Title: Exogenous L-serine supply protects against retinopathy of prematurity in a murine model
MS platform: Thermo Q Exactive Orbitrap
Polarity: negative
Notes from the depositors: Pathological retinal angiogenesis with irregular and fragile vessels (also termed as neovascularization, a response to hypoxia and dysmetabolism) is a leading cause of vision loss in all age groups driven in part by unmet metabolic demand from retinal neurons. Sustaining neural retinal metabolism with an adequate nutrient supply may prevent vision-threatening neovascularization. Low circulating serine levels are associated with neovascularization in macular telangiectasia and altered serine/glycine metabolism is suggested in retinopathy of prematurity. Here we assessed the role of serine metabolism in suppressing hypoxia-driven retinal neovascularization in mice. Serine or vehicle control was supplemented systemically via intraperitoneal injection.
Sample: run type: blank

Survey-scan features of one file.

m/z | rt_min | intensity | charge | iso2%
109.0505 | 1.19 | 3.7e4 | - | -
203.0559 | 1.19 | 3.6e4 | - | -
106.0199 | 1.21 | 1.8e5 | - | -
107.0146 | 1.21 | 5.1e4 | - | -
122.0709 | 1.21 | 4.7e4 | - | -
206.0668 | 1.21 | 3.5e4 | - | -
89.0132 | 1.23 | 1.4e5 | - | -
165.0766 | 1.23 | 1.2e5 | - | -
109.0392 | 1.25 | 2.1e6 | - | -
91.0288 | 1.25 | 1.5e6 | - | -
145.0504 | 1.25 | 1.4e6 | - | -
92.0241 | 1.25 | 9.8e5 | - | -
120.0552 | 1.25 | 8.5e5 | - | -
130.0395 | 1.25 | 8.4e5 | 1 | 7
163.0610 | 1.25 | 8.4e5 | 1 | -
82.0397 | 1.25 | 7.7e5 | - | -
148.0501 | 1.25 | 7.4e5 | 1 | -
136.0501 | 1.25 | 7.1e5 | - | -
122.0345 | 1.25 | 6.0e5 | - | -
81.0445 | 1.25 | 5.1e5 | 1 | -
159.0660 | 1.25 | 5.0e5 | - | -
123.0549 | 1.25 | 4.5e5 | - | -
147.0661 | 1.25 | 4.3e5 | - | -
95.0237 | 1.25 | 3.4e5 | - | -
149.0453 | 1.25 | 2.8e5 | - | -
162.0657 | 1.25 | 2.8e5 | 1 | 21
177.0766 | 1.25 | 2.7e5 | - | -
144.0552 | 1.25 | 2.7e5 | - | -
107.0237 | 1.25 | 2.6e5 | - | -
108.0189 | 1.25 | 2.6e5 | - | -
116.0240 | 1.25 | 2.5e5 | 1 | -
173.0817 | 1.25 | 2.3e5 | - | -
121.0393 | 1.25 | 2.1e5 | - | -
202.0719 | 1.25 | 2.0e5 | - | -
187.0610 | 1.25 | 1.9e5 | - | -
160.0500 | 1.25 | 1.8e5 | 1 | -
161.0453 | 1.25 | 1.8e5 | - | -
134.0708 | 1.25 | 1.7e5 | - | -
183.0660 | 1.25 | 1.7e5 | - | -
216.0876 | 1.25 | 1.6e5 | - | -
108.0553 | 1.25 | 1.5e5 | - | -
200.0926 | 1.25 | 1.5e5 | - | -
97.0394 | 1.25 | 1.5e5 | - | -
210.0770 | 1.25 | 1.5e5 | 1 | -
185.0817 | 1.25 | 1.4e5 | - | -
117.0192 | 1.25 | 1.4e5 | - | -
161.0817 | 1.25 | 1.4e5 | 1 | -
201.0766 | 1.25 | 1.4e5 | - | -
173.0453 | 1.25 | 1.3e5 | - | -
160.0612 | 1.25 | 1.3e5 | - | -
133.0392 | 1.25 | 1.3e5 | - | -
135.0661 | 1.25 | 1.2e5 | - | -
93.0081 | 1.25 | 1.2e5 | - | -
188.0562 | 1.25 | 1.2e5 | - | -
135.0548 | 1.25 | 1.2e5 | - | -
228.0877 | 1.25 | 1.1e5 | - | -
169.0504 | 1.25 | 1.1e5 | - | -
164.0813 | 1.25 | 1.1e5 | - | -
155.0347 | 1.25 | 1.1e5 | - | -
119.0236 | 1.25 | 1.0e5 | - | -
142.0395 | 1.25 | 1.0e5 | - | -
174.0657 | 1.25 | 1.0e5 | - | -
135.0297 | 1.25 | 9.9e4 | - | -
158.0708 | 1.25 | 9.8e4 | - | -
199.0722 | 1.25 | 9.2e4 | - | -
151.0609 | 1.25 | 9.2e4 | - | -
104.0240 | 1.25 | 8.8e4 | - | -
147.0296 | 1.25 | 8.5e4 | - | -
79.0289 | 1.25 | 8.2e4 | - | -
137.0453 | 1.25 | 7.9e4 | - | -
200.0562 | 1.25 | 7.8e4 | - | -
176.0562 | 1.25 | 7.3e4 | - | -
98.0346 | 1.25 | 7.0e4 | - | -
201.0878 | 1.25 | 6.9e4 | - | -
146.0456 | 1.25 | 6.7e4 | - | -
69.0081 | 1.25 | 6.6e4 | - | -
117.0444 | 1.25 | 6.3e4 | - | -
94.0285 | 1.25 | 6.1e4 | - | -
139.0498 | 1.25 | 6.0e4 | - | -
127.0498 | 1.25 | 5.9e4 | - | -
158.0344 | 1.25 | 5.7e4 | - | -
178.0606 | 1.25 | 5.7e4 | - | -
179.0559 | 1.25 | 5.5e4 | - | -
94.0398 | 1.25 | 5.4e4 | - | -
224.0927 | 1.25 | 5.4e4 | - | -
149.0817 | 1.25 | 5.2e4 | - | -
213.0768 | 1.25 | 5.2e4 | - | -
151.0497 | 1.25 | 5.1e4 | - | -
172.0501 | 1.25 | 4.8e4 | - | -
226.0720 | 1.25 | 4.4e4 | - | -
134.0537 | 1.25 | 4.4e4 | - | -
93.0445 | 1.25 | 4.2e4 | - | -
174.0406 | 1.25 | 3.8e4 | - | -
195.0661 | 1.25 | 3.6e4 | - | -
176.0926 | 1.25 | 3.6e4 | - | -
267.0987 | 1.25 | 3.4e4 | - | -
199.0803 | 1.25 | 3.4e4 | - | -
158.0537 | 1.28 | 4.1e4 | - | -
207.0872 | 1.28 | 3.8e4 | - | -
148.0613 | 1.32 | 9.1e4 | - | -
84.0271 | 1.32 | 4.1e4 | - | -
107.0151 | 1.41 | 4.3e4 | - | -
146.0537 | 1.46 | 6.4e4 | - | -
106.0396 | 1.49 | 1.8e7 | 1 | -
107.0348 | 1.49 | 5.6e6 | - | -
132.0552 | 1.49 | 1.6e6 | 1 | 4
131.0348 | 1.49 | 1.2e6 | - | -
121.0505 | 1.49 | 9.6e5 | - | -
133.0504 | 1.49 | 8.6e5 | - | -
157.0504 | 1.49 | 6.5e5 | - | -
118.0396 | 1.49 | 6.0e5 | - | -
110.0345 | 1.49 | 5.6e5 | - | -
105.0444 | 1.49 | 5.4e5 | - | -
90.0084 | 1.49 | 4.5e5 | 1 | -
186.0770 | 1.49 | 4.4e5 | - | -
150.0657 | 1.49 | 4.3e5 | - | -
134.0345 | 1.49 | 4.2e5 | - | -
175.0610 | 1.49 | 3.3e5 | - | -
124.0501 | 1.49 | 3.2e5 | - | -
172.0613 | 1.49 | 2.9e5 | - | -
189.0766 | 1.49 | 2.3e5 | - | -
198.0770 | 1.49 | 2.2e5 | - | -
146.0708 | 1.49 | 2.2e5 | - | -
82.0285 | 1.49 | 2.2e5 | - | -
213.0879 | 1.49 | 2.0e5 | - | -
158.0456 | 1.49 | 1.8e5 | - | -
225.0880 | 1.49 | 1.5e5 | 1 | -
184.0613 | 1.49 | 1.4e5 | 1 | -
119.0600 | 1.49 | 1.2e5 | 1 | -
214.0720 | 1.49 | 1.2e5 | - | -
204.0876 | 1.49 | 1.2e5 | - | -
174.0769 | 1.49 | 1.2e5 | - | -
162.0769 | 1.49 | 1.1e5 | - | -
191.0923 | 1.49 | 1.0e5 | - | -
211.0723 | 1.49 | 1.0e5 | - | -
196.0613 | 1.49 | 9.2e4 | - | -
229.0829 | 1.49 | 8.3e4 | - | -
187.0721 | 1.49 | 6.8e4 | - | -
176.0814 | 1.49 | 6.5e4 | - | -
115.0287 | 1.49 | 6.5e4 | - | -
239.1037 | 1.49 | 6.2e4 | - | -
227.1036 | 1.49 | 5.9e4 | - | -
199.0610 | 1.49 | 5.8e4 | - | -
170.0456 | 1.49 | 5.8e4 | - | -
223.0723 | 1.49 | 5.5e4 | - | -
197.0817 | 1.49 | 5.3e4 | - | -
197.0565 | 1.49 | 5.2e4 | - | -
185.0453 | 1.49 | 4.3e4 | - | -
154.0606 | 1.49 | 4.1e4 | - | -
95.0602 | 1.49 | 4.0e4 | - | -
266.1147 | 1.49 | 3.9e4 | - | -
120.0426 | 1.49 | 3.9e4 | - | -
170.0708 | 1.49 | 3.7e4 | - | -
269.1143 | 1.49 | 3.6e4 | - | -
220.0825 | 1.49 | 3.5e4 | - | -
253.0829 | 1.49 | 3.5e4 | - | -
160.0694 | 1.49 | 3.5e4 | - | -
282.1095 | 1.49 | 3.5e4 | - | -
171.0661 | 1.51 | 5.8e5 | - | -
231.0986 | 1.55 | 3.9e4 | - | -
121.0586 | 1.55 | 3.7e4 | - | -
84.0442 | 1.55 | 3.5e4 | - | -
172.0694 | 1.57 | 5.4e4 | - | -
67.0288 | 1.57 | 4.3e4 | - | -
240.0989 | 1.57 | 3.6e4 | - | -
188.0926 | 1.66 | 6.9e4 | - | -
108.0319 | 1.66 | 5.4e4 | - | -
189.0878 | 1.66 | 4.9e4 | - | -
106.0195 | 1.68 | 1.6e5 | - | -
164.0450 | 1.68 | 6.5e4 | - | -
82.0285 | 1.71 | 2.3e5 | - | -
82.0285 | 1.99 | 2.2e5 | - | -
96.0554 | 1.99 | 1.8e5 | - | -
230.1033 | 2.02 | 7.0e4 | - | -
252.0990 | 2.02 | 6.5e4 | - | -
106.0196 | 2.04 | 1.4e5 | - | -
106.0597 | 2.21 | 1.6e5 | - | -
156.0551 | 2.21 | 1.4e5 | - | -
182.0457 | 2.21 | 6.1e4 | - | -
131.0599 | 2.21 | 4.0e4 | - | -
215.0672 | 2.21 | 3.7e4 | - | -
82.0285 | 2.30 | 2.6e5 | - | -
106.0592 | 2.32 | 1.4e5 | - | -
107.0551 | 2.32 | 4.7e4 | - | -
205.0716 | 2.34 | 4.7e4 | - | -
125.0341 | 2.41 | 1.1e5 | - | -
150.0293 | 2.41 | 7.2e4 | - | -
114.0182 | 2.41 | 5.2e4 | - | -
94.0034 | 2.41 | 4.4e4 | - | -
97.0030 | 2.41 | 4.2e4 | - | -
106.0203 | 2.45 | 8.7e4 | - | -
265.1466 | 2.81 | 2.5e5 | 1 | -
106.0202 | 2.81 | 1.1e5 | - | -
277.1831 | 2.81 | 4.3e4 | - | -
305.1745 | 2.88 | 1.4e5 | 1 | -
374.2435 | 2.91 | 7.5e5 | 1 | -
227.2002 | 2.91 | 1.1e5 | - | -
132.8663 | 2.91 | 3.7e4 | - | -
106.0196 | 2.93 | 1.2e5 | - | -
160.0244 | 2.93 | 1.1e5 | - | -
213.1846 | 2.93 | 5.9e4 | - | -
269.2110 | 2.93 | 4.3e4 | - | -
277.1434 | 2.93 | 4.3e4 | - | -
199.1689 | 2.96 | 4.2e5 | 1 | -
223.0269 | 2.96 | 1.8e5 | - | -
239.0583 | 2.96 | 1.7e5 | - | -
385.1772 | 2.96 | 3.8e4 | - | -
176.0193 | 2.96 | 3.5e4 | - | -
293.1747 | 2.98 | 2.5e6 | 1 | 1
114.9348 | 2.98 | 8.1e5 | - | -
119.9933 | 2.98 | 1.9e5 | - | -
220.1453 | 2.98 | 1.2e5 | - | -
269.9662 | 2.98 | 1.0e5 | - | -
309.1693 | 2.98 | 5.4e4 | - | -
236.0952 | 2.98 | 5.3e4 | - | -
248.0785 | 2.98 | 4.0e4 | - | -
355.1667 | 2.98 | 3.7e4 | - | -
236.1040 | 3.00 | 5.4e5 | 1 | -
221.1532 | 3.00 | 3.8e5 | 1 | -
185.1531 | 3.00 | 1.0e5 | - | -
271.9619 | 3.00 | 4.6e4 | - | -
165.9775 | 3.05 | 1.9e6 | 1 | 6
245.9346 | 3.05 | 1.6e6 | 1 | 12
182.0079 | 3.05 | 9.8e4 | - | -
225.1230 | 3.05 | 4.8e4 | - | -
171.1375 | 3.07 | 7.2e5 | 1 | -
197.9656 | 3.07 | 3.4e4 | - | -
236.0771 | 3.10 | 2.0e5 | 1 | 9
188.1099 | 3.10 | 1.9e5 | 1 | -
107.0147 | 3.10 | 4.1e4 | - | -
349.9806 | 3.10 | 3.7e4 | - | -
271.9538 | 3.10 | 3.6e4 | - | -
149.0080 | 3.12 | 2.8e5 | - | -
165.0393 | 3.14 | 1.5e6 | 1 | 5
126.0157 | 3.14 | 3.7e5 | - | -
166.0389 | 3.14 | 1.0e5 | - | -
106.0596 | 3.16 | 1.3e5 | - | -
157.1219 | 3.18 | 1.5e6 | 1 | -
107.0546 | 3.18 | 4.2e4 | - | -
109.9406 | 3.18 | 3.9e4 | - | -
315.1953 | 3.18 | 3.4e4 | - | -
229.9348 | 3.20 | 2.8e5 | - | -
239.9814 | 3.20 | 2.2e5 | - | -
231.9303 | 3.20 | 1.3e5 | - | -
318.8675 | 3.20 | 7.6e4 | - | -
203.8674 | 3.20 | 5.3e4 | - | -
205.8657 | 3.20 | 4.9e4 | - | -
241.9772 | 3.20 | 3.5e4 | - | -
160.0245 | 3.23 | 6.7e4 | - | -
107.0237 | 3.29 | 1.9e5 | - | -
117.0192 | 3.29 | 9.2e4 | - | -
195.9674 | 3.29 | 7.9e4 | 1 | -
150.0003 | 3.29 | 7.7e4 | - | -
154.9409 | 3.29 | 6.4e4 | - | -
232.0826 | 3.29 | 3.5e4 | - | -
83.0237 | 3.31 | 1.7e6 | - | -
143.1062 | 3.31 | 2.3e5 | 1 | -
106.0199 | 3.31 | 1.5e5 | - | -
231.9222 | 3.31 | 9.6e4 | - | -
201.1116 | 3.31 | 4.2e4 | - | -
174.0657 | 3.34 | 6.9e4 | - | -
107.0149 | 3.34 | 5.1e4 | - | -
112.9841 | 3.36 | 4.2e6 | 1 | -
68.9944 | 3.36 | 5.5e5 | - | -
185.1167 | 3.36 | 3.6e4 | - | -
85.0282 | 3.38 | 4.8e5 | - | -
213.9623 | 3.38 | 2.9e5 | 1 | -
242.1747 | 3.38 | 1.1e5 | - | -
171.1011 | 3.38 | 1.0e5 | - | -
225.0061 | 3.38 | 3.6e4 | - | -
245.9345 | 3.40 | 7.5e4 | - | -
129.0906 | 3.40 | 6.7e4 | - | -
293.1745 | 3.40 | 6.6e4 | - | -
207.0106 | 3.40 | 3.9e4 | - | -
194.8671 | 3.42 | 8.5e4 | - | -
196.8652 | 3.42 | 7.1e4 | - | -
125.8989 | 3.42 | 3.7e4 | - | -
123.9006 | 3.45 | 1.1e5 | - | -
106.0194 | 3.49 | 7.5e4 | - | -
106.0589 | 3.49 | 6.6e4 | - | -
172.9564 | 3.53 | 7.6e5 | - | -
154.9458 | 3.53 | 4.0e5 | - | -
194.9383 | 3.53 | 6.9e4 | - | -
173.9559 | 3.53 | 6.3e4 | - | -
174.9532 | 3.53 | 4.4e4 | - | -
204.9988 | 3.53 | 3.9e4 | - | -
232.9232 | 3.55 | 1.0e5 | - | -
196.9928 | 3.55 | 9.5e4 | - | -
292.8902 | 3.55 | 5.1e4 | - | -
166.0160 | 3.58 | 8.1e4 | - | -
106.0200 | 3.60 | 9.9e4 | - | -
135.0297 | 3.60 | 4.6e4 | - | -
165.9774 | 3.62 | 1.2e7 | 1 | 8
166.9769 | 3.62 | 1.3e5 | - | -
181.9724 | 3.62 | 3.8e4 | - | -
199.9500 | 3.64 | 3.7e5 | 1 | 15
134.0055 | 3.64 | 3.7e5 | 1 | 4
119.9932 | 3.64 | 1.7e5 | - | -
124.0059 | 3.64 | 4.7e4 | - | -
165.9378 | 3.66 | 5.9e4 | - | -
310.9007 | 3.69 | 3.6e4 | - | -
115.0750 | 3.82 | 3.8e4 | - | -
74.9895 | 4.00 | 5.7e4 | - | -
91.0207 | 4.02 | 7.1e5 | - | -
106.0592 | 4.04 | 1.2e5 | 1 | -
107.0547 | 4.04 | 4.1e4 | - | -
499.1478 | 4.11 | 3.6e4 | - | -
82.0285 | 4.20 | 1.6e5 | - | -
106.0591 | 4.24 | 9.8e4 | - | -
83.0237 | 4.26 | 1.5e6 | - | -
106.0195 | 4.26 | 1.4e5 | - | -
107.0145 | 4.31 | 4.6e4 | - | -
135.0297 | 4.33 | 5.6e4 | - | -
106.0597 | 4.37 | 9.6e4 | - | -
101.0595 | 4.44 | 4.7e4 | - | -
133.9902 | 4.46 | 4.8e4 | - | -
107.0552 | 4.53 | 3.6e4 | - | -
76.9687 | 4.64 | 6.1e5 | - | -
135.0297 | 4.64 | 5.5e4 | - | -
82.0285 | 4.66 | 1.8e5 | - | -
107.0147 | 4.66 | 3.7e4 | - | -
106.0198 | 4.68 | 1.1e5 | - | -
121.0280 | 4.68 | 4.7e4 | - | -
69.0081 | 4.68 | 3.9e4 | - | -
82.9528 | 4.77 | 3.0e5 | - | -
84.9499 | 4.77 | 8.2e4 | - | -
106.0203 | 4.81 | 8.2e4 | - | -
83.0237 | 4.85 | 1.3e6 | - | -
117.0192 | 4.88 | 8.1e4 | - | -
106.0196 | 4.92 | 1.0e5 | - | -
106.0591 | 4.99 | 1.2e5 | - | -
110.9743 | 5.09 | 1.7e5 | - | -
126.9035 | 5.16 | 6.6e4 | - | -
215.8362 | 5.16 | 3.5e4 | - | -
221.8731 | 5.39 | 5.2e4 | - | -
250.8905 | 5.43 | 5.1e5 | - | -
248.8923 | 5.45 | 1.3e6 | - | -
186.9042 | 5.45 | 1.9e5 | - | -
188.9024 | 5.45 | 6.7e4 | - | -
150.9194 | 5.45 | 6.2e4 | - | -
146.9644 | 5.48 | 3.7e5 | - | -
209.9476 | 5.48 | 1.1e5 | - | -
225.9252 | 5.52 | 5.8e4 | - | -
119.9932 | 5.55 | 2.9e5 | - | -
106.0202 | 5.55 | 7.1e4 | - | -
106.0597 | 5.57 | 9.2e4 | - | -
235.9521 | 5.61 | 8.3e4 | - | -
313.9296 | 5.61 | 4.2e4 | - | -
159.8852 | 5.61 | 3.6e4 | - | -
135.0297 | 5.89 | 5.0e4 | - | -
106.0201 | 5.94 | 9.4e4 | - | -
106.0596 | 5.98 | 9.0e4 | - | -
115.0386 | 6.11 | 3.6e4 | - | -
137.0341 | 6.20 | 1.2e5 | 1 | -
106.0196 | 6.20 | 6.8e4 | - | -
93.0445 | 6.20 | 4.1e4 | - | -
106.0589 | 6.40 | 5.1e4 | - | -
106.0594 | 6.58 | 9.7e4 | 1 | -
68.0129 | 6.58 | 9.6e4 | - | -
107.0549 | 6.58 | 3.5e4 | - | -
135.0297 | 6.65 | 5.2e4 | - | -
106.0201 | 6.67 | 7.8e4 | - | -
106.0195 | 6.74 | 5.6e4 | - | -
89.0231 | 6.96 | 5.3e5 | 1 | -
133.9902 | 6.96 | 3.4e4 | - | -
106.0200 | 7.00 | 4.8e4 | - | -
106.0592 | 7.25 | 4.5e4 | - | -
120.0189 | 7.52 | 3.9e4 | - | -
310.9007 | 7.54 | 4.8e4 | - | -
106.0196 | 7.56 | 4.6e4 | - | -
128.0338 | 7.65 | 4.4e5 | 1 | -
68.0129 | 7.65 | 4.9e4 | - | -
166.0528 | 7.83 | 5.3e4 | - | -
221.0293 | 7.83 | 3.7e4 | - | -
292.8902 | 7.99 | 6.8e4 | - | -
155.9454 | 7.99 | 5.5e4 | - | -
173.9560 | 8.08 | 1.2e5 | - | -
174.9532 | 8.17 | 6.7e4 | - | -
171.0661 | 8.22 | 8.5e4 | 1 | -
156.9427 | 8.22 | 3.8e4 | - | -
172.9564 | 8.33 | 1.4e6 | - | -
154.9458 | 8.33 | 7.3e5 | - | -
105.9346 | 8.33 | 2.1e5 | - | -
196.8653 | 8.33 | 9.4e4 | - | -
107.9327 | 8.33 | 8.2e4 | - | -
203.8329 | 8.33 | 4.4e4 | - | -
205.8311 | 8.33 | 4.0e4 | - | -
194.8671 | 8.36 | 1.0e5 | - | -
224.8764 | 8.49 | 5.7e4 | - | -
126.9035 | 8.49 | 5.0e4 | - | -
203.8675 | 8.49 | 4.3e4 | - | -
205.8657 | 8.49 | 4.2e4 | - | -
135.9436 | 8.52 | 6.1e5 | 1 | 35
184.9364 | 8.52 | 5.4e4 | - | -
109.9406 | 8.52 | 4.4e4 | - | -
187.0959 | 8.52 | 3.8e4 | 1 | -
115.0023 | 8.56 | 1.0e5 | - | -
212.8333 | 8.67 | 8.8e4 | - | -
125.8977 | 8.67 | 6.4e4 | - | -
129.0178 | 8.72 | 1.0e5 | - | -
